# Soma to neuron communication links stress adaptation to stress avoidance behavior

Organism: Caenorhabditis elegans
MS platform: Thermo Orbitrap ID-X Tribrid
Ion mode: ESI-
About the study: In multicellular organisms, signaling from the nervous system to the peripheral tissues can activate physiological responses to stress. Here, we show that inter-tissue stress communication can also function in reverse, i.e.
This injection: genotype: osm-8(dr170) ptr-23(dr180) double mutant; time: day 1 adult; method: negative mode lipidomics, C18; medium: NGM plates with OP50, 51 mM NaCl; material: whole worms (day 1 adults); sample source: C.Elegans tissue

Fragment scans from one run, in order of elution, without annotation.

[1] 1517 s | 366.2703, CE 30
110.0268 (13)
119.9466 (74)
121.0294 (100)
141.0165 (20)
203.0330 (54)
284.2669 (73)

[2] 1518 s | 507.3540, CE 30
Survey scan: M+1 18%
59.0139 (100)
88.0702 (28)
146.9671 (25)
178.9892 (33)

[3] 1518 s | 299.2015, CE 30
59.0138 (42)
80.9749 (18)
182.1049 (19)
217.0037 (54)
223.9188 (18)
276.1889 (21)
299.2005 (100)

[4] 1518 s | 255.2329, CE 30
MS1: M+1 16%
255.1619 (1)
255.2045 (3)
255.2330 (100)
255.3038 (1)

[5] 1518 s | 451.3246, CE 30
61.9882 (12)
90.9629 (7)
118.9609 (7)
121.0294 (100)
143.9916 (12)
144.1027 (7)
146.9660 (16)
206.0082 (11)

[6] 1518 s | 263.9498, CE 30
54.3373 (100)
94.4545 (94)

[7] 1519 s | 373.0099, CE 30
61.9884 (100)
108.9146 (20)
127.0014 (52)
141.0174 (24)
143.9916 (25)
211.9873 (19)
342.9025 (20)

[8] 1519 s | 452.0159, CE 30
61.9883 (13)
121.0294 (100)
122.0330 (12)
141.0179 (9)
177.1660 (7)
206.0067 (21)

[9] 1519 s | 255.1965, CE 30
61.0139 (100)
88.9400 (93)

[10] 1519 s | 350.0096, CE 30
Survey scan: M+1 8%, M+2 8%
59.0139 (49)
121.0296 (100)
164.3900 (16)
242.5553 (18)
259.6167 (20)

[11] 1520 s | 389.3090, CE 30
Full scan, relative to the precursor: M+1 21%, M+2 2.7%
59.0139 (100)
61.9882 (3)
100.9333 (1)
143.9914 (8)

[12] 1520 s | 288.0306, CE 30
59.0139 (100)
61.9882 (2)
185.9628 (2)
203.9732 (14)
227.9733 (16)
228.0090 (1)
228.9806 (5)
229.9883 (1)

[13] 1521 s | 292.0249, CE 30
59.0140 (79)
61.9885 (100)
64.9957 (35)
85.0694 (40)
193.1606 (58)
248.2026 (89)

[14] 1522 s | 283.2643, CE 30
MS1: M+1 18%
118.9692 (1)
283.2644 (100)

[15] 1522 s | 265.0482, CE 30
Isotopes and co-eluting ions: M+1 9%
51.2652 (10)
52.6297 (12)
60.9596 (10)
62.4505 (11)
63.4315 (9)
80.3281 (11)
121.0295 (100)
181.3781 (10)

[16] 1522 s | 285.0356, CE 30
59.0137 (16)
121.0293 (100)
141.0168 (6)
203.0328 (26)

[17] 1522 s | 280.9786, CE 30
86.0359 (16)
116.9723 (100)
221.1582 (16)
246.9970 (15)

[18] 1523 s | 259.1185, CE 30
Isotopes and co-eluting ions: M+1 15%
121.0298 (100)
259.1191 (31)

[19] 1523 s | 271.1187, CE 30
51.9639 (68)
59.0139 (100)
136.1464 (73)
156.9002 (78)
235.1008 (67)

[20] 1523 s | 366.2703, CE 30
59.0141 (10)
61.0566 (12)
61.9884 (15)
119.9469 (52)
121.0295 (100)
203.0326 (57)
284.2679 (58)
308.9659 (15)

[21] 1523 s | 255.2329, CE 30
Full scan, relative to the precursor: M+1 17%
255.1619 (1)
255.2045 (3)
255.2329 (100)
255.2876 (1)
255.3035 (1)

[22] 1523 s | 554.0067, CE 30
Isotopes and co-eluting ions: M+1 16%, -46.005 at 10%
61.9884 (18)
87.8984 (16)
143.9912 (100)
145.0834 (17)
355.7676 (17)

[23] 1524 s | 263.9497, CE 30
61.5786 (77)
260.0804 (100)

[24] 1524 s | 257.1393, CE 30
76.9056 (100)

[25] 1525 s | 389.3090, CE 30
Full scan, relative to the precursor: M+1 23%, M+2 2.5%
59.0139 (100)
61.9883 (4)
143.9913 (8)

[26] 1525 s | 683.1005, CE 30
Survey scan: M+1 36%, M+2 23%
73.3026 (87)
147.5632 (85)
165.2089 (96)
534.6220 (100)

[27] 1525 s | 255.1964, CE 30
255.2040 (3)
255.2328 (100)

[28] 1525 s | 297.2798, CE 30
121.0298 (46)
297.2810 (100)

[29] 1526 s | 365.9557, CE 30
59.0139 (14)
61.9884 (8)
105.9464 (5)
119.9371 (7)
119.9465 (33)
143.9919 (14)
283.2645 (100)
284.2683 (25)
297.8651 (6)

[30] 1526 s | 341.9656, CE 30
61.9880 (22)
112.9852 (100)
119.9467 (36)
180.1874 (19)

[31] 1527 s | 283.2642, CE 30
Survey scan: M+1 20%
118.9694 (1)
283.2643 (100)

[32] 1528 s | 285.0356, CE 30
59.0139 (20)
121.0293 (100)
141.0173 (5)
203.0315 (27)

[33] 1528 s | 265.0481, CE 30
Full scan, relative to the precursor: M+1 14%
95.0005 (11)
100.0184 (11)
121.0297 (100)

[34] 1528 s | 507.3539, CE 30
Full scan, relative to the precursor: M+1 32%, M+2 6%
59.0138 (100)
79.5662 (20)
178.9885 (30)
226.8281 (22)

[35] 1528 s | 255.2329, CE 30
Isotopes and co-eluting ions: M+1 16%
255.1617 (1)
255.2048 (3)
255.2329 (100)
255.2870 (1)
255.3031 (1)

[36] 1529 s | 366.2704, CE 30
61.9883 (23)
119.9470 (81)
121.0291 (100)
203.0329 (56)
284.2662 (77)
343.0764 (17)

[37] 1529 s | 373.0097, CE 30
61.9883 (100)
71.9561 (19)
127.0014 (55)
141.0170 (36)
143.9910 (29)
167.9638 (21)
194.0726 (17)

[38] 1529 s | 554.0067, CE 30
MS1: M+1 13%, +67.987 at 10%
70.5303 (21)
127.3806 (19)
139.2451 (19)
143.9906 (100)
186.3280 (19)
197.3284 (19)

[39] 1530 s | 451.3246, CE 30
61.9884 (10)
98.9796 (8)
121.0293 (100)
141.0165 (11)
143.9911 (8)
146.9654 (19)
206.0087 (17)
320.1459 (12)

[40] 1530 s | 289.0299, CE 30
59.0138 (100)
60.0173 (12)
61.9883 (4)
71.0876 (3)
186.9655 (3)
203.9740 (3)
204.9741 (9)
216.7956 (3)
228.9748 (15)
229.9823 (3)

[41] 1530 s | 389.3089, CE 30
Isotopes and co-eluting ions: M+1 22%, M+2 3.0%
59.0139 (100)
61.9883 (3)
143.9913 (8)

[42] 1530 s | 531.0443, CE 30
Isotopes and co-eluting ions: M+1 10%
86.9282 (24)
121.0293 (57)
141.0167 (55)
203.0335 (100)

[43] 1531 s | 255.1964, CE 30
255.2031 (3)
255.2329 (100)

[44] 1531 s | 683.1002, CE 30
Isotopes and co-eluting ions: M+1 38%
77.3509 (100)
79.0325 (87)
126.2670 (81)
129.4788 (80)

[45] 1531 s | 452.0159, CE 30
61.9883 (19)
121.0293 (100)
122.0330 (15)
141.0166 (12)
143.9914 (11)
206.0073 (20)

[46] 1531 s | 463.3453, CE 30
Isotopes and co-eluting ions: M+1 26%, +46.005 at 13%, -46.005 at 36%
59.0138 (24)
217.0046 (17)
283.2633 (100)
351.9934 (13)
378.6564 (12)
382.9463 (12)
429.7057 (12)

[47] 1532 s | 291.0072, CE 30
59.0139 (14)
61.9883 (100)
127.0013 (17)
141.0167 (7)

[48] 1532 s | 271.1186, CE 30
51.0725 (72)
53.5395 (90)
271.1201 (100)

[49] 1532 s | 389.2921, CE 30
59.0138 (100)
61.9885 (4)
143.9913 (8)

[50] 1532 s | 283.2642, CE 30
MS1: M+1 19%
118.9695 (1)
283.2643 (100)

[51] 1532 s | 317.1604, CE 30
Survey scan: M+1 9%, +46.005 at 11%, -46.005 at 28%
59.0139 (100)
61.7508 (22)
67.5008 (23)
169.2601 (26)
234.9762 (31)
235.9739 (66)

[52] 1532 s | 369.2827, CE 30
56.0515 (30)
59.0139 (92)
61.9887 (48)
99.0091 (47)
141.0174 (72)
146.9663 (53)
318.2475 (31)
369.2842 (100)

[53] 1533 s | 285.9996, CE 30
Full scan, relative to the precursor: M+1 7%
59.0137 (100)
66.9404 (14)
121.0298 (25)
122.0329 (27)

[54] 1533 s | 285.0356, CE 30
57.0653 (4)
59.0139 (19)
121.0294 (100)
141.0169 (7)
203.0325 (32)

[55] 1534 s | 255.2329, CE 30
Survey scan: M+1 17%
255.1615 (1)
255.2045 (3)
255.2328 (100)
255.2877 (1)
255.3030 (1)

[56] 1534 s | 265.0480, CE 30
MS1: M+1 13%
120.9501 (12)
121.0296 (100)
148.1916 (11)

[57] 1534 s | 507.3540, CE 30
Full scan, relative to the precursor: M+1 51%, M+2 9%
54.2745 (20)
59.0138 (100)
62.2977 (21)
63.7777 (23)
68.5145 (22)
178.9884 (27)

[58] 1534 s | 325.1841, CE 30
57.1372 (29)
86.4579 (30)
89.2846 (32)
94.5708 (30)
220.1808 (27)
325.1842 (100)

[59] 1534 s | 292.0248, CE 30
59.0138 (82)
61.9445 (28)
61.9885 (78)
143.9287 (30)
193.1603 (29)
248.2023 (100)

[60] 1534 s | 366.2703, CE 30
59.0140 (20)
61.9882 (21)
119.9470 (90)
121.0293 (100)
141.0170 (26)
203.0328 (55)
284.2685 (63)

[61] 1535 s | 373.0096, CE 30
59.0137 (21)
61.9882 (100)
69.9638 (19)
127.0017 (48)
141.0165 (35)
143.9920 (38)
146.9662 (28)

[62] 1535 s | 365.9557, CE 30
59.0138 (12)
95.0467 (5)
119.9468 (28)
143.9919 (7)
175.9375 (5)
283.2645 (100)
284.2686 (19)

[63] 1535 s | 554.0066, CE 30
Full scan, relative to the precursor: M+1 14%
59.8079 (17)
61.9886 (21)
89.8760 (18)
90.3328 (20)
92.5853 (19)
107.2821 (19)
143.9917 (100)

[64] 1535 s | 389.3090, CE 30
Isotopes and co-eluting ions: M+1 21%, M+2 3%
59.0139 (100)
61.9883 (3)
141.0169 (1)
143.9913 (8)

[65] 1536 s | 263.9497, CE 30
50.6073 (85)
88.0755 (83)
194.0749 (81)
195.3443 (78)
248.2276 (100)

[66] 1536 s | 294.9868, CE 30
59.0139 (90)
211.8439 (85)
215.2112 (79)
227.0332 (100)
235.9755 (100)
251.1635 (80)

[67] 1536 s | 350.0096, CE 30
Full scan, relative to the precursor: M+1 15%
51.4360 (19)
58.2819 (18)
59.0140 (68)
65.1526 (19)
84.5850 (19)
121.0294 (100)
236.2997 (19)

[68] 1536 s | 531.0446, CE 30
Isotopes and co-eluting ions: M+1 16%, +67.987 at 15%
121.0295 (35)
141.0170 (47)
203.0332 (100)
283.2042 (25)

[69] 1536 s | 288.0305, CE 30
59.0139 (100)
61.9883 (2)
185.9626 (2)
203.9731 (16)
227.9731 (17)
228.0091 (1)
228.9803 (4)
229.9875 (1)

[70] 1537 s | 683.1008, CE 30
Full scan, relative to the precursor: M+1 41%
306.1512 (94)
502.4542 (100)

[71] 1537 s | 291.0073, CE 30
59.0140 (13)
61.9883 (100)
113.9611 (5)
127.0013 (16)

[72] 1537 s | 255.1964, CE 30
242.8022 (100)

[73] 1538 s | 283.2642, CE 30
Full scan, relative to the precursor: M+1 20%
119.9463 (1)
283.2642 (100)

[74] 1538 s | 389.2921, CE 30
59.0138 (100)
61.9884 (4)
96.0621 (1)
100.9340 (1)
143.9914 (8)

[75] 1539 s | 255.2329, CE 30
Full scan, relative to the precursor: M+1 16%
255.1618 (1)
255.2329 (100)
255.3037 (1)

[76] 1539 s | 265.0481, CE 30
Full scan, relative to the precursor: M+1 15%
51.5455 (10)
53.1113 (10)
55.9635 (10)
84.6454 (10)
101.6568 (9)
121.0294 (100)
123.8194 (10)

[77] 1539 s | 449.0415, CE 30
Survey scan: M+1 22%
121.0294 (65)
141.0173 (42)
165.7915 (15)
203.0324 (100)
242.1810 (15)

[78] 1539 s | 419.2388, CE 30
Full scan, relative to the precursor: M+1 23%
59.0140 (30)
141.0169 (48)
249.9213 (37)
255.2331 (100)
337.2397 (56)
390.0356 (32)

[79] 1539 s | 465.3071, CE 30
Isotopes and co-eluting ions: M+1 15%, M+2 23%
59.0139 (100)
85.0220 (14)
405.2894 (49)
430.9263 (14)

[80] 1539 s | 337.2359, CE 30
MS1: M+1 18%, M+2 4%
104.8664 (8)
255.2332 (100)
337.2403 (9)

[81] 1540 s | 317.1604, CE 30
59.0138 (100)
63.0009 (20)
146.9654 (32)
234.9755 (23)
235.9737 (44)

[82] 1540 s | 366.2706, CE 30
61.9884 (15)
78.9066 (13)
119.9471 (69)
121.0296 (100)
202.1691 (13)
203.0330 (52)
284.2678 (60)
305.9867 (16)
307.9701 (13)

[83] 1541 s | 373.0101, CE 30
59.0142 (32)
61.9882 (100)
127.0015 (65)
141.0171 (41)
143.9909 (39)
159.9177 (19)

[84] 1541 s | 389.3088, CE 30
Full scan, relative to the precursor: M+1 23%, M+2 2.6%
59.0139 (100)
61.9883 (3)
143.9913 (9)

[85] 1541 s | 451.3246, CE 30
61.9883 (13)
81.9566 (9)
90.9755 (8)
121.0293 (100)
141.0168 (10)
146.9669 (11)
206.0105 (10)

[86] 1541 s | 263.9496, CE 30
78.9383 (100)
147.6993 (92)
192.8155 (97)
246.3744 (90)

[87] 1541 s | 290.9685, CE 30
59.0138 (16)
61.9883 (100)
127.0011 (18)
141.0168 (9)
142.9440 (1)
146.9658 (1)
184.9542 (3)
208.0721 (1)
209.0801 (2)
244.9767 (1)

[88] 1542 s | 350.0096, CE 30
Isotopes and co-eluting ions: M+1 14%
59.0140 (66)
108.0540 (19)
111.0127 (19)
121.0296 (100)

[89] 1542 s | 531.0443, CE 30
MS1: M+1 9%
60.8924 (20)
121.0293 (29)
141.0172 (41)
203.0320 (100)

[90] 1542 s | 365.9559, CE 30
57.9292 (5)
59.0139 (13)
61.9883 (7)
119.9471 (22)
121.0299 (5)
269.9110 (5)
283.2644 (100)
283.3015 (8)
284.2694 (20)
358.7329 (5)

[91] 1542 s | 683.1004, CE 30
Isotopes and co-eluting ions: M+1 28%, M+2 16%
73.4867 (76)
119.3595 (83)
134.7249 (74)
163.2788 (74)
206.5131 (75)
243.4124 (84)
536.7424 (100)

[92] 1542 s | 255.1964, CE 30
173.0815 (100)

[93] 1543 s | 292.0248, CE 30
59.0139 (73)
61.9884 (100)
193.1596 (41)
248.2028 (71)

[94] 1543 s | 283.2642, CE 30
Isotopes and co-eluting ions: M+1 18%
118.9696 (1)
283.2642 (100)

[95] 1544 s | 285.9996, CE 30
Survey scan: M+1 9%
59.0138 (100)
63.9307 (11)
121.0293 (16)
121.9434 (18)
122.0332 (32)

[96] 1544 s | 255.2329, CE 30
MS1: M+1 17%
255.1622 (1)
255.2046 (3)
255.2329 (100)
255.2870 (1)
255.3038 (1)

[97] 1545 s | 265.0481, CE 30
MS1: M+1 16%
65.1235 (11)
71.8714 (9)
121.0296 (100)
129.5461 (10)
134.1313 (11)
182.4418 (10)

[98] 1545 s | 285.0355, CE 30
59.0137 (18)
121.0294 (100)
141.0173 (4)
203.0324 (32)

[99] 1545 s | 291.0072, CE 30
59.0139 (13)
61.9883 (100)
127.0015 (12)
141.0174 (10)
259.7944 (5)

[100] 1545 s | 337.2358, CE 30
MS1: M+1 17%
59.0137 (10)
255.2326 (100)
326.3082 (8)
337.2376 (13)
